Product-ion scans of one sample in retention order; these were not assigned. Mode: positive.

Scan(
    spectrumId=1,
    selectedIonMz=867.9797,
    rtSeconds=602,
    mzs=np.array([263.255,523.452,541.457,551.502,571.479,573.492,575.499,577.501,577.534,578.502,578.528,579.521,579.537,580.534,585.580,597.484,599.493,835.701,835.734,853.729,864.934,865.054]),
    intensities=np.array([9,17,17,8,7,27,17,8,8,10,8,27,8,27,8,45,8,13,12,100,8,8])
)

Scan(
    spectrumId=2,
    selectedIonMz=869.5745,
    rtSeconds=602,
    mzs=np.array([149.137,243.211,523.461,523.479,524.487,548.475,550.487,571.470,573.492,575.502,577.515,595.475,597.496,597.512,599.492,852.706,853.734]),
    intensities=np.array([7,13,16,19,19,26,26,33,100,100,64,20,74,13,27,16,80])
)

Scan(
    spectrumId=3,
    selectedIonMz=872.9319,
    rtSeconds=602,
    mzs=np.array([261.221,262.224,263.234,313.274,338.277,572.474,573.483,574.490,575.496,576.505,577.509,578.521,597.486,598.490,599.494,600.505,601.509,602.520,603.526,837.721,855.733,869.984]),
    intensities=np.array([8,7,5,4,4,13,36,66,100,85,91,5,17,57,80,24,32,6,7,16,96,9])
)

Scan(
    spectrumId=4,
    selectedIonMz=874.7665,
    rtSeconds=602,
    mzs=np.array([262.223,572.478,573.479,574.488,575.492,576.502,577.509,578.509,579.515,597.480,598.492,599.490,600.500,601.504,602.513,603.513,839.727,856.729,857.738,871.970,872.742,874.765]),
    intensities=np.array([2,2,6,11,17,19,21,10,5,1,7,15,10,10,3,3,2,2,16,2,2,100])
)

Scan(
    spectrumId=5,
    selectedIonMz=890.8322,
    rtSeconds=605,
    mzs=np.array([262.253,264.269,575.503,577.520,591.499,597.497,601.521,603.534,608.601,610.487,610.586,612.607,617.512,626.609,872.841,873.752,879.746,887.963]),
    intensities=np.array([2,3,44,59,7,2,6,100,4,2,2,2,5,3,6,7,4,2])
)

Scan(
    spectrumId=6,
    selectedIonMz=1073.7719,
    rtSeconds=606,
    mzs=np.array([116.969,195.037,996.638,1073.774]),
    intensities=np.array([6,100,2,98])
)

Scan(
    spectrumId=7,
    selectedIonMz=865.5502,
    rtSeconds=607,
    mzs=np.array([197.080,339.290,491.523,551.504,552.504,559.474,561.488,563.488,563.512,565.507,573.478,573.490,577.509,578.512,585.485,587.502,599.499,601.534,609.458,623.488,848.734,865.549]),
    intensities=np.array([7,2,6,7,12,15,24,2,16,2,3,5,15,7,10,4,20,18,2,2,5,100])
)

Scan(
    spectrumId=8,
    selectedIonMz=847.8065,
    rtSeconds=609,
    mzs=np.array([237.222,263.237,264.241,313.274,547.472,548.476,549.487,550.490,552.507,573.487,574.490,575.502,576.505,577.516,578.521,601.519,602.522,604.536,812.719,830.731,845.068]),
    intensities=np.array([3,6,3,2,40,64,72,100,3,52,85,50,82,3,5,30,66,4,7,31,6])
)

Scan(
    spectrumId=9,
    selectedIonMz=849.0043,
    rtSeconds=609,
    mzs=np.array([263.236,264.241,547.472,548.475,549.482,550.491,551.494,552.505,573.487,574.491,575.496,576.506,577.509,578.522,579.523,601.518,602.523,603.525,605.540,813.724,831.734,846.061]),
    intensities=np.array([4,3,16,47,77,100,95,2,21,71,97,66,76,3,4,10,38,53,3,6,30,7])
)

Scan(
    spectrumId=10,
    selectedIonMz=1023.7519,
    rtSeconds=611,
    mzs=np.array([116.969,168.986,195.037,678.559,700.528,877.714,877.773,878.726,951.726,1006.777,1023.752]),
    intensities=np.array([5,5,90,7,3,5,2,8,3,2,100])
)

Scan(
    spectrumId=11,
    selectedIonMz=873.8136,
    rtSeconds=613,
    mzs=np.array([239.237,245.226,261.221,263.237,264.241,313.274,337.274,573.486,574.489,575.501,576.504,577.517,578.520,599.501,600.505,601.517,602.519,604.535,838.734,855.740,856.744,871.000]),
    intensities=np.array([3,3,5,7,4,4,3,29,46,79,100,20,30,62,88,19,35,3,11,3,69,6])
)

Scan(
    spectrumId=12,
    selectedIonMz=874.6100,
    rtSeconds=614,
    mzs=np.array([261.221,262.227,263.236,264.241,313.275,339.290,340.293,573.488,574.491,575.499,576.506,577.511,578.522,579.525,599.501,600.507,601.510,602.522,603.524,839.745,856.743,857.750]),
    intensities=np.array([5,3,4,3,3,3,3,13,37,67,100,98,41,35,25,85,80,18,19,9,15,57])
)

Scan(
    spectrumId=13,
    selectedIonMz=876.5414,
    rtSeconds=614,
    mzs=np.array([574.481,574.507,575.496,576.497,577.510,578.513,579.521,580.523,580.544,599.504,599.516,600.500,600.519,601.507,602.515,603.514,604.517,857.738,858.766,859.776,874.766,874.792]),
    intensities=np.array([20,11,51,62,100,63,49,18,9,10,7,26,9,59,63,20,12,14,20,7,7,7])
)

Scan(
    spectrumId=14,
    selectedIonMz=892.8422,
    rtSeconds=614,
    mzs=np.array([262.254,262.273,264.269,390.369,527.505,575.376,577.521,603.538,605.552,610.594,612.605,827.671,857.710,874.852,875.725,892.845]),
    intensities=np.array([4,1,15,1,1,1,2,1,1,2,22,1,1,3,1,100])
)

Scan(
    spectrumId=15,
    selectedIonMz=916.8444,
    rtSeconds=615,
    mzs=np.array([262.254,264.270,575.498,577.510,601.521,603.536,605.549,612.605,612.646,614.627,616.601,617.498,629.576,634.609,821.466,898.796,898.858,899.765,899.804,905.747,913.891,916.842]),
    intensities=np.array([10,2,6,2,6,10,28,16,2,2,1,2,1,3,2,2,17,5,2,22,2,100])
)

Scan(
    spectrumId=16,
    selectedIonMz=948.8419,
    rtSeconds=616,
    mzs=np.array([265.252,293.227,295.241,311.237,313.253,337.274,339.289,575.499,599.501,601.518,603.533,625.517,627.533,629.548,649.518,651.533,653.552,675.533,913.760,931.772,945.791]),
    intensities=np.array([3,2,3,4,7,3,8,6,3,100,75,9,18,2,59,25,2,6,3,36,5])
)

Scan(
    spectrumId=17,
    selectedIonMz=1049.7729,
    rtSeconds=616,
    mzs=np.array([116.968,195.036,265.255,601.515,603.533,623.496,627.523,627.542,649.519,651.536,675.515,855.747,903.734,905.741,931.755,948.832,1049.764]),
    intensities=np.array([8,100,2,29,20,3,2,3,28,9,4,3,4,2,4,2,96])
)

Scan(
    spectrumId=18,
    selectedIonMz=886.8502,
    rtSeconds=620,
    mzs=np.array([263.238,563.504,573.487,575.504,587.504,589.519,591.533,599.502,601.518,603.534,613.521,615.536,627.534,851.748,868.846,869.758]),
    intensities=np.array([3,4,2,4,45,100,16,55,34,4,6,3,3,3,5,29])
)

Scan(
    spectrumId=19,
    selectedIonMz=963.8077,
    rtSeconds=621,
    mzs=np.array([171.119,199.153,327.218,577.527,589.515,590.520,601.519,602.521,602.556,615.530,615.557,639.533,649.519,664.532,666.552,676.534,881.749,903.717,943.831,945.886,946.791,963.821]),
    intensities=np.array([2,2,4,5,7,3,18,14,2,2,2,2,4,3,7,2,24,4,2,5,12,100])
)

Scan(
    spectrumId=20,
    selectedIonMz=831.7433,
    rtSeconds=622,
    mzs=np.array([109.106,237.224,263.238,263.245,265.252,313.280,339.289,501.470,519.487,549.487,551.422,551.501,551.538,575.465,575.501,577.503,577.517,603.538,813.732,829.132,831.738]),
    intensities=np.array([1,1,1,1,1,3,1,2,1,13,1,15,1,1,27,1,8,4,8,3,100])
)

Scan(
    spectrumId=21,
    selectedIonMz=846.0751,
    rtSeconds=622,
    mzs=np.array([193.020,265.272,266.281,575.499,587.594,588.588]),
    intensities=np.array([14,100,64,24,55,25])
)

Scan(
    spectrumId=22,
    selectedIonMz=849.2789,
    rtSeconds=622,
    mzs=np.array([549.487,551.503,575.503,576.507,577.518,603.534,831.736]),
    intensities=np.array([42,46,100,3,28,10,2])
)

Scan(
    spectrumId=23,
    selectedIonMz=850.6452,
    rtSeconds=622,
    mzs=np.array([239.235,549.488,550.489,551.495,552.506,553.508,575.502,576.506,577.509,578.521,579.524,603.530,604.538,605.540,833.747,848.131]),
    intensities=np.array([2,16,40,49,49,39,32,92,100,25,26,3,8,7,4,2])
)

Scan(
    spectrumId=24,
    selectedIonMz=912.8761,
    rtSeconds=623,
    mzs=np.array([264.269,563.503,589.517,591.531,599.503,601.514,612.606,613.518,615.533,617.547,625.516,627.534,630.616,632.628,632.641,639.535,650.641,653.552,877.756,894.858,895.772,912.867]),
    intensities=np.array([19,24,23,12,20,12,20,41,50,14,21,18,8,10,5,17,6,10,6,100,43,74])
)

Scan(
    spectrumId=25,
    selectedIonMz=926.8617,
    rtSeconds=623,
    mzs=np.array([203.179,287.237,288.240,339.289,340.293,341.302,577.516,578.520,579.527,602.525,603.534,604.537,605.541,624.507,625.514,626.521,627.526,628.535,629.538,652.535,653.538,909.779]),
    intensities=np.array([8,10,9,9,11,7,9,18,19,6,36,98,100,10,26,49,63,11,13,21,22,74])
)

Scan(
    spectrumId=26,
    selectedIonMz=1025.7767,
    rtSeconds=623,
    mzs=np.array([168.981,195.034,601.545,880.752,882.738,953.780,1025.778]),
    intensities=np.array([13,100,5,22,11,23,42])
)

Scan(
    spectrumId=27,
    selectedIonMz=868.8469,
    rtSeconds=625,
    mzs=np.array([236.238,250.254,262.252,264.268,364.360,392.388,584.570,586.498,586.589,600.623,612.607,614.623,614.640,868.846]),
    intensities=np.array([2,2,8,9,1,1,2,1,10,1,9,2,1,100])
)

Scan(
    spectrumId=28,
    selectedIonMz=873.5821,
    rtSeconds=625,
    mzs=np.array([262.245,575.499,576.495,576.534,577.519,577.556,599.510,600.514,601.518,603.548,857.750,858.754]),
    intensities=np.array([3,85,6,9,92,7,6,14,100,6,18,4])
)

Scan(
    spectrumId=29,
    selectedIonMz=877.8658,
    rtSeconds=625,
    mzs=np.array([263.235,264.239,265.251,313.272,339.288,575.500,576.506,577.511,578.517,579.525,580.527,601.515,602.522,603.525,604.529,605.538,606.544,842.759,860.767,875.013]),
    intensities=np.array([3,3,4,2,2,20,44,100,99,74,57,18,41,87,77,8,6,3,23,4])
)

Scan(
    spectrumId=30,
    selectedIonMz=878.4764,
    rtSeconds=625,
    mzs=np.array([245.227,263.245,575.505,576.503,577.508,578.517,579.527,580.527,581.549,601.516,602.523,603.525,604.529,605.526,605.550,605.577,606.547,842.774,860.741,860.767,860.785,861.775]),
    intensities=np.array([4,3,8,30,80,100,69,54,4,5,39,75,73,10,3,4,4,5,3,4,7,3])
)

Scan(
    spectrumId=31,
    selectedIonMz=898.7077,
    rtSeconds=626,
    mzs=np.array([203.177,239.236,265.262,269.229,287.234,295.243,313.274,339.289,551.503,575.497,577.520,579.530,579.549,597.482,599.502,601.512,603.530,625.519,627.533,863.773,879.742,881.764]),
    intensities=np.array([3,3,4,4,6,3,9,6,100,7,53,7,3,5,28,17,6,50,4,3,10,23])
)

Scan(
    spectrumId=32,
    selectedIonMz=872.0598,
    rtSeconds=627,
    mzs=np.array([239.242,247.243,251.238,265.254,327.297,339.287,545.496,549.489,561.714,561.758,563.503,565.513,575.507,577.518,589.518,591.535,598.499,601.516,603.533,853.760,869.065]),
    intensities=np.array([2,2,3,7,5,3,8,5,2,2,100,12,26,41,66,17,3,22,61,14,3])
)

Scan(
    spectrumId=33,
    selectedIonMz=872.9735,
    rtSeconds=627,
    mzs=np.array([263.235,268.264,313.280,528.487,546.500,551.500,573.483,575.502,577.518,590.521,590.589,592.535,599.506,601.521,602.520,603.535,608.597,616.606,837.740,854.763,855.740,870.007]),
    intensities=np.array([4,5,4,3,6,4,31,100,21,9,15,4,70,32,19,7,9,4,6,14,36,7])
)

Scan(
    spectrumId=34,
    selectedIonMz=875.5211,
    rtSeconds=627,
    mzs=np.array([263.236,265.256,313.275,339.294,551.500,552.505,573.484,574.492,575.504,576.506,577.518,578.521,579.528,580.534,601.518,602.523,603.534,604.538,839.743,857.765,858.759,873.007]),
    intensities=np.array([8,4,6,4,3,3,6,4,100,82,98,87,3,3,99,96,13,10,4,10,19,3])
)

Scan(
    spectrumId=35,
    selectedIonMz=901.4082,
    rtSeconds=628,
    mzs=np.array([263.238,265.253,339.291,575.503,577.518,599.502,600.508,601.518,602.521,603.534,604.537,605.549,627.534,865.763,883.771,884.779]),
    intensities=np.array([2,2,3,3,11,24,3,100,9,76,7,5,14,4,24,5])
)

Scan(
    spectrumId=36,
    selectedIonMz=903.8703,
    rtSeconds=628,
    mzs=np.array([265.249,577.513,578.519,579.524,580.526,599.505,600.505,601.511,602.520,603.526,604.532,605.540,606.544,607.555,608.558,628.537,629.540,630.546,868.770,885.779,886.782,900.947]),
    intensities=np.array([2,5,9,11,7,3,10,29,62,94,100,66,55,5,3,6,13,12,7,3,47,4])
)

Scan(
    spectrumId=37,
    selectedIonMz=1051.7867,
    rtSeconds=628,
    mzs=np.array([116.970,195.035,893.745,893.780,905.783,931.787,998.802,1051.781]),
    intensities=np.array([5,100,11,10,6,8,4,95])
)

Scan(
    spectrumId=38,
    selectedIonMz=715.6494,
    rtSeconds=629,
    mzs=np.array([135.117,147.118,161.133,175.149,243.212,369.353,370.356,698.586]),
    intensities=np.array([2,4,3,2,2,88,100,3])
)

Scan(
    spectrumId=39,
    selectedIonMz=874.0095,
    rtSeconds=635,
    mzs=np.array([264.273,265.273,266.272,267.285,573.506,575.520,576.514,577.495,577.520,578.507,591.496,599.488,599.525,600.513,601.519,603.525,615.629,616.628,617.640,855.729,855.765,856.742]),
    intensities=np.array([19,67,33,25,21,100,83,14,19,36,19,50,14,43,14,28,33,56,34,70,40,51])
)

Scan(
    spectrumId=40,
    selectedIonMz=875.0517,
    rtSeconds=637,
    mzs=np.array([263.237,339.295,575.502,576.504,577.516,592.541,601.518,603.533,618.612,856.770,857.757]),
    intensities=np.array([4,2,94,2,96,3,100,14,4,3,10])
)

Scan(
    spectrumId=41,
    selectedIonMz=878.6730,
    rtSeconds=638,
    mzs=np.array([266.257,575.503,576.506,577.516,578.522,579.525,580.539,581.539,603.533,604.538,605.540,861.778]),
    intensities=np.array([2,4,11,46,100,91,9,8,21,66,68,4])
)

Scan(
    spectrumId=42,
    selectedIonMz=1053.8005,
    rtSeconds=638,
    mzs=np.array([116.970,116.987,184.079,195.036,633.629,732.504,917.799,1035.966,1053.802]),
    intensities=np.array([6,3,3,100,6,3,5,4,45])
)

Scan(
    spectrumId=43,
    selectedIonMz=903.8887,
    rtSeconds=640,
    mzs=np.array([263.236,265.252,339.289,576.505,577.518,578.520,601.518,602.521,603.533,604.536,605.549,606.552,629.549,630.553,868.781,886.791,900.947]),
    intensities=np.array([2,2,2,2,3,5,31,59,58,100,27,51,3,8,3,15,4])
)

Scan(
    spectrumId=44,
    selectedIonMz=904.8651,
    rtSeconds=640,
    mzs=np.array([339.289,575.503,577.512,578.521,579.525,601.515,602.522,603.528,604.537,605.541,606.552,607.557,630.552,631.562,869.784,887.794,901.943]),
    intensities=np.array([2,11,3,4,3,15,44,71,87,100,38,46,6,13,3,19,3])
)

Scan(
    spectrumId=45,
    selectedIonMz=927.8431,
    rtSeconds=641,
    mzs=np.array([203.179,270.230,341.305,342.308,574.501,579.528,580.541,601.515,602.519,604.538,605.546,606.552,623.501,625.524,626.530,627.530,628.537,630.550,654.540,892.808,907.771,910.783]),
    intensities=np.array([4,5,5,7,4,12,28,12,20,5,34,52,5,20,28,16,40,16,5,5,100,24])
)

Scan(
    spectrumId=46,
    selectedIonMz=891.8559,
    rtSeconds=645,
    mzs=np.array([265.250,550.490,576.507,577.518,578.520,589.520,590.521,591.534,592.538,593.550,594.552,603.536,604.536,605.549,606.551,617.551,618.552,874.794,888.971]),
    intensities=np.array([2,2,2,23,44,7,14,52,100,6,10,20,44,3,6,21,46,5,2])
)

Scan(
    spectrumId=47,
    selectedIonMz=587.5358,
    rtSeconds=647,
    mzs=np.array([57.073,85.105,97.102,195.036,195.056,393.036,587.539]),
    intensities=np.array([2,3,3,6,3,9,100])
)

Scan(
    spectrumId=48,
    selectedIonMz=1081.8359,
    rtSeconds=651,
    mzs=np.array([121.100,195.037,263.246,339.294,575.502,601.515,603.533,605.544,607.563,629.546,631.563,633.578,633.615,657.582,755.473,935.820,986.765,1021.693,1021.813]),
    intensities=np.array([3,48,2,4,12,31,55,20,3,34,100,40,6,17,6,5,3,3,2])
)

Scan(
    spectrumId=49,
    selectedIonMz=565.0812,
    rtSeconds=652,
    mzs=np.array([116.969,195.035,268.939,311.007,329.010,371.056,565.084]),
    intensities=np.array([7,23,3,6,17,100,6])
)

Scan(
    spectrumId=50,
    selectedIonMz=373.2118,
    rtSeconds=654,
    mzs=np.array([121.118,195.032,196.034,197.041,205.189,231.206,252.965,269.004,271.938,357.068]),
    intensities=np.array([8,21,21,21,11,46,100,37,75,47])
)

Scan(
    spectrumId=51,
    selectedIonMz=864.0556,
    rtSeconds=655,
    mzs=np.array([563.538,564.541,565.556,566.563,576.513,577.518,578.522,589.555,590.557,592.573,603.535,604.534,846.795]),
    intensities=np.array([48,100,2,4,2,11,18,38,81,3,3,5,26])
)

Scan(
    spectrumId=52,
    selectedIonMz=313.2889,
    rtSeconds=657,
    mzs=np.array([91.058,107.094,135.118,149.024,149.036,205.092,313.292]),
    intensities=np.array([34,6,4,51,9,8,100])
)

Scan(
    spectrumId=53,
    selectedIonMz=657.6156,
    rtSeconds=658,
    mzs=np.array([55.057,71.104,147.117,161.134,175.148,243.212,259.240,289.272,352.137,369.351,369.379,370.354,657.612]),
    intensities=np.array([1,1,2,3,2,1,1,11,1,9,3,4,100])
)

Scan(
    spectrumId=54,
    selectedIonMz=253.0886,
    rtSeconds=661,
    mzs=np.array([59.065,88.939,114.953,116.969,134.980,152.989,195.036,253.092]),
    intensities=np.array([45,2,4,83,7,3,100,7])
)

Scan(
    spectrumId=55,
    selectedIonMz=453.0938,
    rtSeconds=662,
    mzs=np.array([217.018,259.064,259.093,453.095]),
    intensities=np.array([43,100,4,46])
)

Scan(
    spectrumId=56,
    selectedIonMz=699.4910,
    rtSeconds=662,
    mzs=np.array([57.072,331.261,369.353,579.537,601.516,699.489]),
    intensities=np.array([1,3,7,19,28,100])
)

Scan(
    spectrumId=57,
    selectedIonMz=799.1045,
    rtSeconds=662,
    mzs=np.array([217.018,393.031,411.045,587.060,605.074,781.084,799.104]),
    intensities=np.array([57,4,100,7,35,5,11])
)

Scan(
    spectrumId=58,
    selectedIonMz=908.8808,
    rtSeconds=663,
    mzs=np.array([577.520,578.518,579.531,605.550,606.551,607.562,608.567,609.571,633.582,634.581,635.592]),
    intensities=np.array([3,5,41,16,29,100,18,17,4,4,30])
)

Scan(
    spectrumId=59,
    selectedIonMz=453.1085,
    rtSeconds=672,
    mzs=np.array([217.017,259.065]),
    intensities=np.array([34,100])
)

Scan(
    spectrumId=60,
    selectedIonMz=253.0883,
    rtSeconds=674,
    mzs=np.array([59.064,88.937,114.953,116.969,134.979,152.990,195.036,253.089]),
    intensities=np.array([46,2,3,83,7,3,100,8])
)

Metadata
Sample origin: Homo sapiens
Material: plasma
Method: QTOF positive mode
Study: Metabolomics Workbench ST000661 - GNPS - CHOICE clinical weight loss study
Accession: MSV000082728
